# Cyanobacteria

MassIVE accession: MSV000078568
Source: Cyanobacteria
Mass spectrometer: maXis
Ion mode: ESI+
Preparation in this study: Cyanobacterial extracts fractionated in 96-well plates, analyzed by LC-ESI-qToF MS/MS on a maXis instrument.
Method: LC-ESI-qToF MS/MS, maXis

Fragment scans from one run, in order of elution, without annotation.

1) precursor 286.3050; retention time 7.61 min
strong (>30%): 127.1503 128.1509 136.0763 184.0794 220.9380 258.0732 259.1678 267.1581 268.2980 275.2103 284.2993 284.3310 284.3545 284.8010

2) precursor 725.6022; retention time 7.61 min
strong (>30%): 374.3032 375.3058
medium (5-30%): 165.0542 356.8096 376.3212
weak (<5%): 90.9823 107.0888 226.9507 255.2197 343.2643 353.2921 374.4160 374.9553 375.1287 375.1596 379.1870 531.1767 551.2886 680.1870 721.5101 722.4970 723.5376

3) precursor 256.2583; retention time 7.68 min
strong (>30%): 114.0886 163.1471 186.1588 187.1921 189.1605 208.9326 213.9564 232.9230

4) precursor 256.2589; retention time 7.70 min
strong (>30%): 256.2627
medium (5-30%): 183.9092 189.0839
weak (<5%): 103.0760 109.9685 149.1372 150.0598 189.1633 213.9244 234.9320

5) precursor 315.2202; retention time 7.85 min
strong (>30%): 129.0560 134.9411 146.0690 152.0828 209.0396 225.1079 225.9148 230.8783 232.8867 232.9292 250.9581 264.0088 272.3060 273.0060 277.2141 282.9233 284.1632 296.2971 298.8995 313.2112 313.2454 313.2773

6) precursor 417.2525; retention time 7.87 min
strong (>30%): 115.0858 157.0885 179.1048 216.9217 219.0973 232.8566 236.8581 283.9019 286.8302 309.1782 318.0525 331.1429 351.8986 361.2863 371.3189 388.8750 397.1881 397.2635 405.3807 414.2076 415.2220 415.2967

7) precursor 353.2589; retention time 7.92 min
strong (>30%): 113.0941 121.0650 138.1366 153.1279 160.1291 169.1552 181.1214 195.1028 208.0337 208.1485 220.9354 224.9978 251.1982 289.9837 295.2825 313.3026 331.2982 332.3080 333.1416 335.2925 336.3005 351.2601

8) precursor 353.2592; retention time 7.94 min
strong (>30%): 127.1166 133.1002 157.1108 210.1801 222.1228 225.9476 227.1188 295.1334 305.2430 307.2317 310.3161 318.1621 333.2390 335.1637 335.2910 336.2978 351.2539 351.2932

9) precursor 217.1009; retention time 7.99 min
strong (>30%): 217.1043
medium (5-30%): 94.0741 106.0801 190.1200 192.1147 192.9072 202.9979 211.1915 215.1198
weak (<5%): 189.1279

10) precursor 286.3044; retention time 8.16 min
strong (>30%): 111.1153 169.1240 177.1661 200.0625 210.1169 211.1307 219.9450 220.9338 241.1964 254.0797 264.1416 268.2720 284.2950
medium (5-30%): 143.0851 209.1142 225.1857 227.1401 244.0204 269.2997

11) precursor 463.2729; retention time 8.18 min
strong (>30%): 111.0398 133.1027 171.0603 186.0044 194.9387 216.9275 253.1004 333.1522 345.2105 360.0243 373.7157 395.9158 398.9987 447.0889 460.3914 461.2519 461.2928

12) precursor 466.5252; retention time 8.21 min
strong (>30%): 69.0582 149.0670 165.1644 177.1076 194.9361 197.1318 224.8814 269.1595 270.2054 272.0668 281.0522 315.0112 323.7820 323.8536 392.3326 430.9108 449.3139 460.3619 463.2702 463.3066 463.7715 464.4532

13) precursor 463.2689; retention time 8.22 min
strong (>30%): 174.9003 203.1030 206.8985 242.2858 327.9313 336.8717 395.9122 422.8393 451.2354 461.2206 461.2976

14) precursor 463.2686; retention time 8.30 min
strong (>30%): 232.0708 261.1069 262.9317 288.9272 298.1710 303.1436 324.3516 389.2678 420.3425 420.8608 430.9273 461.1650

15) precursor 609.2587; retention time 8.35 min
strong (>30%): 129.9869 158.9598 265.9755 293.1812 299.2075 320.2923 461.2287 485.2288 496.2461 507.2526 531.2571 540.8668 549.2745 550.2431 559.2392 563.2596 573.2365 573.8370 591.2521 592.2682 607.2490 607.3839

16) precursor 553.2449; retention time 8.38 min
strong (>30%): 207.1019 551.3537
medium (5-30%): 121.0891 201.0604 210.1230 226.9454 227.2004 270.9814 280.1589 293.9967 299.1956 307.2673 321.0269 337.0179 356.9194 358.2968 414.7956 417.9388 436.7516 459.7858 477.3271 550.3322

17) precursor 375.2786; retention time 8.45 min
strong (>30%): 165.8993 207.1305 246.0300 262.8981 265.1423 283.9021 304.3056 304.9621 305.8525 317.0208 330.0431 337.2554 340.6777 357.2277 361.3887 372.7203 373.1190 373.1508 373.1881 373.2264

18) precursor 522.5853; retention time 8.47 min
strong (>30%): 121.0650 123.9418 128.9636 215.0880 252.8823 270.2579 273.1447 278.8846 326.2772 375.2914 386.9234 405.8622 444.7780 453.3561 471.2074 485.2910 494.7806 503.2999 507.3700 519.2574 519.8271 520.5781

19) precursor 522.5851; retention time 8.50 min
strong (>30%): 133.0866 188.0866 224.9319 259.1135 268.2915 270.3099 273.8882 290.9060 331.1501 430.2993 437.6707 443.3515 447.2698 459.3501 460.8100 468.2693 475.8580 483.3501 503.3383 519.8174 520.3383 520.5782

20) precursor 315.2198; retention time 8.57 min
strong (>30%): 180.1158 226.1905 245.0621 313.2105
medium (5-30%): 171.9936 187.1000 218.1518 230.8869 232.8902 232.9783 245.2377 256.0315 262.1661 280.1355 285.1812 289.9058 295.3050 298.1058 313.0961 313.1383

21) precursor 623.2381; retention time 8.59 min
strong (>30%): 105.0679 135.0177 226.9477 245.0290 339.2869 348.1866 363.9432 441.1756 473.1793 476.3318 486.8837 487.1823 490.1961 491.2056 501.2320 508.9446 531.2120 545.2098 545.3340 573.2139 605.2339 621.4453

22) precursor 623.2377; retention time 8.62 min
strong (>30%): 133.0806 218.9933 224.1091 226.9814 235.2103 249.1365 271.2337 292.2385 437.1801 451.2144 490.1959 492.2158 501.2203 501.2604 502.1970 517.1924 519.2073 530.2048 531.1841 545.2217 574.2360 621.4250

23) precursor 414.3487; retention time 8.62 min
strong (>30%): 270.2422
medium (5-30%): 106.0904 171.1422 201.0576 214.1765 227.2334 228.2215 233.1880 242.2090 243.2197 271.2444 288.2579 288.9274 299.2374 309.1540 339.2137 396.3438
weak (<5%): 227.0444 273.0394 368.8499 369.7831 376.0166

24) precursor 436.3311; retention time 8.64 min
strong (>30%): 270.2430
medium (5-30%): 145.9633 170.1506 195.1083 209.1517 214.1822 215.1870 226.2109 242.2117 270.2910 271.2449 286.3215 320.8611 336.2618 338.0414 339.3380 401.0169 433.3184 433.8239 434.1958 434.2856 434.3547

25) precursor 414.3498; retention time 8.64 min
strong (>30%): 214.1806 270.2423
medium (5-30%): 106.0862 171.1377 226.2189 227.2001 232.1899 242.2109 271.2474 288.2550
weak (<5%): 88.0750 134.0757 143.8813 191.1808 214.1402 215.1847 219.0992 228.2214 259.8862 289.2655 329.2371 353.2776

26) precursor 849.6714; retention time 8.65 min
strong (>30%): 436.3375
medium (5-30%): 158.9624 214.1782 226.9472 245.0724 270.2467 271.2458 286.9684 403.2318 406.1866 409.3373 437.3469 438.3394 441.2473 488.8791 550.8408 602.3686 698.9228 846.3701 847.5124
weak (<5%): 291.2287 554.2559

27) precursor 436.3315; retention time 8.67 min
strong (>30%): 214.1794 270.2433
medium (5-30%): 85.1082 141.1349 147.9585 159.1330 170.1531 215.1825 226.2155 227.2240 236.1693 271.2425 272.2529 283.2583 300.9539 332.1975 346.8801 353.9847 406.2024 433.7491 434.2052 434.3033

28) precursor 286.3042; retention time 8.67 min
strong (>30%): 151.1003 213.1714 219.1050 220.9352 281.8666 284.2924 284.3373

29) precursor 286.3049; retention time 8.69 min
strong (>30%): 97.0997 141.9542 284.2951 284.3327
medium (5-30%): 111.1154 127.1505 175.1504 196.0964 198.1501 217.0801 229.1482 233.9847 245.1036

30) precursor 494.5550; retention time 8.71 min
strong (>30%): 131.0762 136.0858 210.1141 220.9396 226.9539 236.0960 247.2112 269.1268 270.9830 288.9223 304.9688 313.1769 359.2238 359.3257 373.2120 373.7197 415.2574 435.1817 455.1287 463.2614 492.2998 492.5457

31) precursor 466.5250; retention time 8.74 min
strong (>30%): 128.9589 239.1485 264.9315 265.9579 270.3142 293.7814 352.0068 395.2747 397.2357 397.7991 409.1118 427.2909 463.2998 463.7788 464.2991

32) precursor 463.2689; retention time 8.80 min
strong (>30%): 133.0844 161.9727 204.0344 214.2511 242.2859 246.0768 303.0502 306.1624 347.1772 357.1224 377.9254 393.8597 406.1468 421.3128 439.0379 461.1614 461.2122 461.2496 461.3233

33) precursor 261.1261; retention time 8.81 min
strong (>30%): 117.0993 128.9543 129.0492 130.9667 181.1534 210.9167 213.0116 219.1026 220.1047 241.1160 252.9832 257.0973 257.2460 258.2805 259.0735 259.1135 259.1767 259.2812
medium (5-30%): 161.0997 220.9381 257.1373 259.1454

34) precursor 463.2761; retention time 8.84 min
strong (>30%): 121.0647 129.9823 174.0246 226.9510 242.2823 270.3260 299.0543 322.2398 383.1969 409.3287 419.1797 453.2788 460.2458 461.3310

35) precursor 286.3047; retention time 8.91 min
strong (>30%): 284.2937 286.3087
medium (5-30%): 158.0928 181.1025 246.0079 258.2428 268.2948 269.2997 284.1903 284.3446

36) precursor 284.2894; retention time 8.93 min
strong (>30%): 58.0739 63.8831 78.0967 102.0927 107.9704 133.9170 155.1840 155.9187 163.1528 163.9596 167.1451 192.2034 195.0392 199.9138 214.2106 239.1829 240.1534 243.8811 255.1791 260.9080 282.1436 282.2750

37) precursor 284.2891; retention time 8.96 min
strong (>30%): 73.9583 122.0942 125.0053 128.9816 135.1149 137.1350 151.9702 159.9729 160.1570 162.9391 187.1899 191.8502 201.8655 224.1509 226.2115 231.0291 248.9041 252.0159 254.8388 260.0854 265.1845 282.1678

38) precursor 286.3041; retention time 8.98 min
strong (>30%): 284.2949
medium (5-30%): 122.1094 140.8914 158.9673 161.0921 163.1447 177.1338 220.9338 267.2069 268.2196
weak (<5%): 133.0842 241.0448

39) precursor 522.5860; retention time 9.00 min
strong (>30%): 133.0866 152.0437 201.0349 252.8726 270.3132 276.1590 283.8986 295.1851 320.8805 332.1469 365.1360 377.2676 388.8449 411.2118 455.7549 456.2791 457.9139 479.3725 519.8312 520.3365 520.5735
medium (5-30%): 520.4434

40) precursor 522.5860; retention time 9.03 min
strong (>30%): 141.0783 166.0917 186.8878 229.1605 241.1442 269.2185 270.3111 271.1682 281.0591 283.1583 293.2362 365.1707 369.0028 379.2072 393.3426 408.0221 454.1277 454.6919 473.9893 488.8707 508.0112 520.5814

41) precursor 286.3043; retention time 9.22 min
strong (>30%): 90.9711 159.9829 161.8764 167.1372 175.9838 183.0416 202.0323 202.1880 217.1975 225.1232 247.0925 251.1383 268.3081 284.2946 284.3275

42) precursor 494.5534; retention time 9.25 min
strong (>30%): 205.0479 226.9529 236.2096 242.2830 247.8942 286.0324 291.8204 327.1969 349.2423 356.9150 379.8355 408.2153 430.3290 438.2387 452.4712 455.1337 455.3247 463.7635 491.2457 492.3024 492.5518
medium (5-30%): 288.9253

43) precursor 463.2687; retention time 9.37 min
strong (>30%): 242.2826 393.2081 396.3495 442.8322 463.2739
medium (5-30%): 156.0750 171.0630 171.1385 226.9513 243.1725 268.3014 346.2468 385.2533 394.2783 395.0690 401.3358 423.3263 447.2785 461.2329 461.3402

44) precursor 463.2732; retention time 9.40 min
strong (>30%): 171.1366 242.2864 258.8954 259.0780 273.0948 298.2392 393.1996 398.8354 405.1759 423.3380 453.2958 463.2720
medium (5-30%): 197.9762 243.1225 243.2932 268.1185 275.1112 338.1581 385.1825 400.7733 452.2837 461.2797

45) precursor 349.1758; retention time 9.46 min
strong (>30%): 147.1221 159.0903 181.0918 197.9736 213.0058 227.1340 278.8875 281.9034 309.1536 330.2091 331.2659 346.0762 346.2614 347.1011 347.1693 347.2286 347.3102

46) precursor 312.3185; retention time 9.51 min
strong (>30%): 119.9353 270.2737 310.3514

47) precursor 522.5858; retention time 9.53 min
strong (>30%): 151.1518 184.8894 200.0992 205.1189 209.1517 221.1425 226.9543 270.3142 311.1692 316.2026 320.8658 372.9738 388.8501 398.1844 455.2732 485.2863 485.7862 490.4514 492.8520 517.1213 519.3248 520.5786

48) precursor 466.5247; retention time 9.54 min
strong (>30%): 242.2827 463.2873 463.7819 464.3322
medium (5-30%): 103.0742 129.9870 171.1385 227.1985 228.2033 242.1774 243.1291 243.9490 265.1649 347.1584 377.1904 385.8121 425.2776 433.2439 464.2687 464.4231

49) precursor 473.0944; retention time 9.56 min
strong (>30%): 471.1020 473.1005
medium (5-30%): 116.0551 127.1438 128.1512 135.1171 172.1143 173.1153 184.8880 220.0726 226.9479 228.0771 236.9747 268.0231 271.8929 272.1325 286.0349 288.0687 305.1812 418.2032 459.2738 471.1528

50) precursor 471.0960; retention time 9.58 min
strong (>30%): 172.1154 468.5409 469.2896
medium (5-30%): 107.0909 109.1084 116.0497 133.0980 154.0032 173.1142 174.1061 268.0281 283.1879 286.0274 329.1430 337.9716 345.1031 394.1792 401.9457 403.1916 438.2953 443.7076 450.2926

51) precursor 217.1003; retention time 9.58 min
strong (>30%): 112.2384 137.1045 169.6264 200.9698

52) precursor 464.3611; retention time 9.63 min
strong (>30%): 242.2105 243.2148 270.2430 271.2450 298.2753
medium (5-30%): 158.9648 198.1855 199.1429 220.1549 226.9502 242.2764 243.9426 270.2869 283.1678 293.2426 299.2769 376.2823 393.2275 431.2781 447.2991 461.3911 462.7772

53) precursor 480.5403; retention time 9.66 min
strong (>30%): 80.0576 165.0904 167.0421 227.1915 243.1170 243.2753 256.3057 257.1954 274.1720 333.2219 345.2001 402.0903 442.3095 477.2926 478.3367 478.5282 478.5674

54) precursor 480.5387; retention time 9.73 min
strong (>30%): 109.0275 158.9727 201.0775 222.1383 227.1975 242.2876 254.0262 254.2834 256.2578 256.3024 265.9621 298.8349 342.1783 357.6757 398.9795 410.3572 412.2380 441.3059 442.2918 477.7057 477.7622 478.5333

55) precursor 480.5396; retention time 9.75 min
strong (>30%): 121.0651 186.9587 213.0731 214.2600 226.9550 254.1183 256.3026 261.1394 280.9625 282.3185 284.3553 306.8804 327.2185 349.1865 363.1618 369.3319 374.2130 411.2318 413.2530 435.2933 441.3002 478.0191

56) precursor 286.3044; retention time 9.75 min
strong (>30%): 100.9677 116.9725 141.1659 197.0398 233.8968 239.1213 244.0582 284.2906

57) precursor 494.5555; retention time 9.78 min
strong (>30%): 109.1024 155.0650 158.9773 226.9527 229.0854 279.1674 293.1888 295.1789 307.1212 373.2628 383.3385 424.9009 442.9378 455.7540 456.3150 469.8135 471.7956 485.3442 491.2924 492.2952 492.3758 492.5468

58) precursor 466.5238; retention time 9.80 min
strong (>30%): 143.0183 171.9880 186.1589 242.2871 265.9644 317.1299 323.2265 327.9199 329.2446 330.9071 357.1555 384.2104 397.2391 403.1793 421.0479 423.3748 435.3293 435.7779 446.3901 462.3873 463.3000 463.7779

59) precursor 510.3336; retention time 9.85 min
strong (>30%): 508.5782
medium (5-30%): 123.1167 166.0891 211.0038 253.2876 256.1430 275.1448 276.1427 363.7914 373.2200 382.2049 442.8116 445.8825 476.2971 481.2574 499.3488 499.8509 507.2579 507.3286 507.8069 508.2647 508.3381

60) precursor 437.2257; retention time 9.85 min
strong (>30%): 158.9676 162.9950 184.8880 186.8851 199.0927 271.1485 296.1881 299.3545 315.0254 320.8615 350.3810 371.1637 408.3035 434.2903 435.2764 435.4965

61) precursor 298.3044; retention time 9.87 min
strong (>30%): 97.1038 134.9370 184.8902 185.8836 186.1868 193.0654 197.0707 220.9300 224.1155 230.9902 231.1021 239.1461 248.9422 252.8796 257.2439 258.2678 279.1376 283.1721 296.1544

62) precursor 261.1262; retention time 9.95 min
strong (>30%): 102.1312 143.0168 195.0981 196.0667 258.2843 259.0860 259.1161 259.2812

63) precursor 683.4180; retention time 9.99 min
strong (>30%): 209.0423 226.9527 230.1193 232.8961 243.1570 271.1548 283.1279 306.9392 320.8573 335.2334 375.9429 381.2636 456.8201 458.2888 524.8299 526.8836 531.7968 553.3754 583.8687 592.5277 613.3345 681.4818
